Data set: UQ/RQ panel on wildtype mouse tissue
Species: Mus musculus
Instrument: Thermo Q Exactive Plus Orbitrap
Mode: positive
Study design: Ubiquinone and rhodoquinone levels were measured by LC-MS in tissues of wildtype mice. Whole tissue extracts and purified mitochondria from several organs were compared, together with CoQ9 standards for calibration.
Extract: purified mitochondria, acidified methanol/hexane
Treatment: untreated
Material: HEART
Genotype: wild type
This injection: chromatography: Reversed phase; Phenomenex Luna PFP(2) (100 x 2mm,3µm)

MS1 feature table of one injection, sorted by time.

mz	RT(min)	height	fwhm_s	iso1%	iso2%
879.477	9.76	1.6e4	1	-	-
907.632	9.76	1.5e4	1	-	-
902.753	9.76	4.2e4	7	-	-
870.709	9.76	3.6e4	3	-	-
893.470	9.76	3.4e4	2	-	-
746.568	9.76	3.2e4	7	-	-
936.531	9.76	2.8e4	5	-	-
892.464	9.76	2.3e4	1	-	-
844.694	9.76	6.1e4	6	61	-
794.567	9.76	4.8e4	6	41	61
830.555	9.76	3.8e4	9	-	-
744.556	9.76	3.8e4	5	-	-
928.581	9.76	3.2e4	5	-	-
952.776	9.76	2.6e4	3	-	-
802.672	9.76	1.5e4	3	-	-
731.591	9.76	1.4e4	2	-	-
768.557	9.76	5.3e4	6	53	-
954.793	9.76	3.1e4	7	-	-
770.570	9.76	2.3e4	4	-	-
860.505	9.76	1.9e4	4	-	-
920.500	9.76	1.7e4	5	-	-
633.582	9.76	1.5e4	5	43	-
927.765	9.77	4.4e4	7	-	-
832.588	9.77	3.9e4	6	-	-
926.498	9.77	2.6e4	2	-	-
740.527	9.77	2.2e4	15	45	-
847.627	9.77	2.2e4	4	-	-
623.504	9.77	1.8e4	16	-	-
630.546	9.77	1.6e4	1	-	-
885.495	9.77	1.6e4	3	-	-
939.533	9.77	1.5e4	3	-	-
919.500	9.77	1.5e4	2	-	-
747.578	9.77	1.5e4	6	-	-
819.596	9.77	4.3e4	15	-	-
892.653	9.77	4.0e4	11	48	-
929.759	9.77	3.3e4	3	-	-
927.509	9.77	2.9e4	5	-	-
751.540	9.77	2.8e4	3	-	-
701.514	9.77	2.2e4	3	-	-
934.530	9.77	1.7e4	4	-	-
875.505	9.77	1.6e4	2	-	-
644.498	9.77	1.5e4	4	-	-
816.709	9.77	5.2e4	2	-	-
875.493	9.77	1.9e4	5	-	-
655.568	9.77	1.8e4	2	-	-
826.694	9.77	1.7e4	1	-	-
875.721	9.77	1.6e4	2	-	-
930.595	9.77	1.5e4	4	-	-
604.537	9.77	4.9e4	14	-	-
749.526	9.77	4.1e4	8	-	-
675.499	9.77	2.9e4	6	-	-
718.537	9.77	2.5e4	15	-	-
861.488	9.77	2.0e4	2	-	-
732.559	9.78	2.6e4	4	-	-
814.676	9.78	2.6e4	7	-	-
872.631	9.78	2.5e4	3	-	-
720.556	9.78	2.3e4	16	-	-
729.417	9.78	2.1e4	6	-	-
738.510	9.78	1.8e4	6	-	-
816.563	9.78	1.7e4	3	-	-
631.560	9.78	1.5e4	2	-	-
940.774	9.78	1.4e4	7	-	-
941.791	9.78	1.4e4	5	-	-
789.529	9.78	4.7e4	3	-	-
846.628	9.78	3.6e4	13	-	-
906.640	9.78	3.5e4	1	-	-
630.542	9.78	2.3e4	15	-	-
863.557	9.78	1.8e4	1	-	-
925.510	9.78	4.4e4	9	-	-
778.571	9.78	1.9e4	2	-	-
804.566	9.78	1.7e4	4	-	-
601.518	9.78	1.6e4	9	44	-
641.364	9.78	1.6e4	1	-	-
653.547	9.78	2.0e4	9	-	-
778.567	9.78	1.9e4	3	-	-
828.529	9.78	1.9e4	3	-	-
607.559	9.78	1.7e4	10	-	-
745.565	9.78	1.6e4	4	-	-
815.558	9.79	2.4e4	7	-	-
655.564	9.79	1.9e4	6	-	-
703.535	9.79	1.5e4	5	-	-
814.537	9.79	4.9e4	21	-	-
851.469	9.79	1.7e4	5	-	-
795.580	9.79	1.6e4	4	-	-
899.485	9.79	1.5e4	5	-	-
684.203	9.79	1.8e4	5	-	-
631.549	9.79	1.7e4	2	-	-
926.517	9.80	3.1e4	3	-	-
816.572	9.80	2.1e4	13	-	-
625.518	9.80	2.1e4	13	-	-
900.483	9.80	1.8e4	2	-	-
813.687	9.80	3.6e4	3	-	-
781.560	9.80	1.7e4	7	-	-
865.588	9.80	1.7e4	14	-	-
619.188	9.80	1.5e4	4	48	-
928.760	9.80	4.1e4	5	-	-
874.492	9.80	2.1e4	7	-	-
826.682	9.80	1.9e4	11	-	-
849.475	9.80	1.6e4	7	-	-
847.628	9.81	1.9e4	12	-	-
856.575	9.81	1.7e4	1	-	-
618.189	9.81	1.4e4	3	-	-
616.187	9.81	2.3e4	2	-	-
845.474	9.81	1.8e4	2	-	-
885.556	9.81	1.7e4	3	-	-
908.637	9.81	1.5e4	5	-	-
889.581	9.81	4.5e4	15	-	-
876.497	9.81	1.6e4	5	-	-
880.445	9.81	1.6e4	3	-	-
852.480	9.81	1.5e4	3	-	-
844.467	9.82	3.0e4	10	-	-
896.475	9.82	2.0e4	8	-	-
777.559	9.82	1.7e4	5	-	-
926.509	9.82	2.9e4	3	-	-
850.466	9.82	2.8e4	10	-	-
684.206	9.82	1.8e4	1	-	-
842.590	9.82	1.6e4	7	-	-
893.654	9.83	1.4e4	10	82	-
924.501	9.83	2.3e4	9	-	-
898.480	9.83	1.6e4	5	-	-
803.448	9.83	1.5e4	7	-	-
870.688	9.83	1.5e4	11	-	-
890.467	9.83	1.9e4	6	-	-
872.627	9.83	1.9e4	4	-	-
693.526	9.83	1.4e4	15	-	-
942.487	9.84	4.9e4	12	-	-
866.459	9.84	1.4e4	11	58	-
880.625	9.84	1.6e4	4	-	-
845.476	9.84	1.6e4	6	-	-
917.487	9.85	1.6e4	6	-	-
813.684	9.85	3.1e4	2	-	-
927.510	9.85	1.5e4	8	-	-
977.461	9.85	1.9e4	5	-	-
944.524	9.86	3.0e4	1	-	-
844.671	9.86	3.0e4	2	-	-
850.475	9.86	2.2e4	2	-	-
811.675	9.86	2.1e4	8	-	-
842.584	9.86	1.5e4	2	-	-
767.546	9.87	1.5e4	9	-	-
926.522	9.87	2.2e4	2	-	-
907.636	9.88	2.0e4	13	-	-
945.564	9.88	1.6e4	2	-	-
919.503	9.88	1.5e4	5	75	-
832.580	9.90	2.3e4	6	-	-
776.554	9.90	1.5e4	7	-	-
844.629	9.90	1.8e4	1	-	-
844.657	9.91	2.1e4	1	-	-
944.555	9.92	1.9e4	1	-	-
859.520	9.92	1.7e4	3	-	-
885.558	9.92	1.5e4	1	-	-
675.497	9.92	1.4e4	8	-	-
902.748	9.92	1.7e4	2	-	-
828.539	9.93	1.8e4	5	-	-
880.615	9.96	2.0e4	8	-	-
902.743	9.96	1.7e4	2	-	-
811.592	9.97	3.0e4	2	-	-
872.632	9.97	1.8e4	7	-	-
863.564	9.98	2.2e4	32	-	-
844.663	10.00	1.5e4	2	-	-
912.576	10.00	1.9e4	6	65	-
885.552	10.01	2.6e4	7	-	-
859.525	10.01	2.5e4	19	44	47
697.479	10.01	1.7e4	5	51	-
813.542	10.02	6.0e4	35	-	-
780.552	10.02	5.7e4	6	47	-
858.510	10.02	3.4e4	6	-	-
862.547	10.02	1.9e4	4	-	-
922.723	10.02	1.4e4	4	66	-
931.526	10.02	6.0e4	3	53	-
786.493	10.02	3.6e4	3	48	-
771.508	10.02	2.1e4	4	-	-
848.670	10.02	1.5e4	2	-	-
934.580	10.03	1.5e4	3	86	-
828.546	10.03	4.1e4	7	53	-
756.553	10.03	2.3e4	5	-	-
933.539	10.04	2.2e4	4	-	-
886.550	10.04	1.5e4	6	-	-
911.557	10.04	4.8e4	6	-	-
880.626	10.04	1.9e4	1	-	-
832.560	10.04	1.6e4	2	-	-
619.310	10.04	1.5e4	2	-	-
844.696	10.04	2.2e4	2	-	-
926.542	10.06	1.6e4	1	-	-
651.529	10.06	1.5e4	2	-	-
926.528	10.07	1.9e4	3	-	-
708.492	10.07	1.5e4	4	-	-
882.621	10.07	1.8e4	3	-	-
925.515	10.07	3.2e4	7	-	-
907.637	10.08	1.9e4	3	-	-
620.443	10.08	1.4e4	3	-	-
928.772	10.08	1.9e4	5	-	-
870.708	10.08	1.5e4	2	-	-
763.617	10.09	1.8e4	4	-	-
839.556	10.09	1.7e4	11	-	-
844.671	10.10	2.1e4	7	-	-
732.555	10.10	1.4e4	11	-	-
813.685	10.11	3.0e4	15	-	-
623.505	10.11	1.8e4	23	-	-
736.569	10.11	1.5e4	1	-	-
845.676	10.11	1.5e4	10	-	-
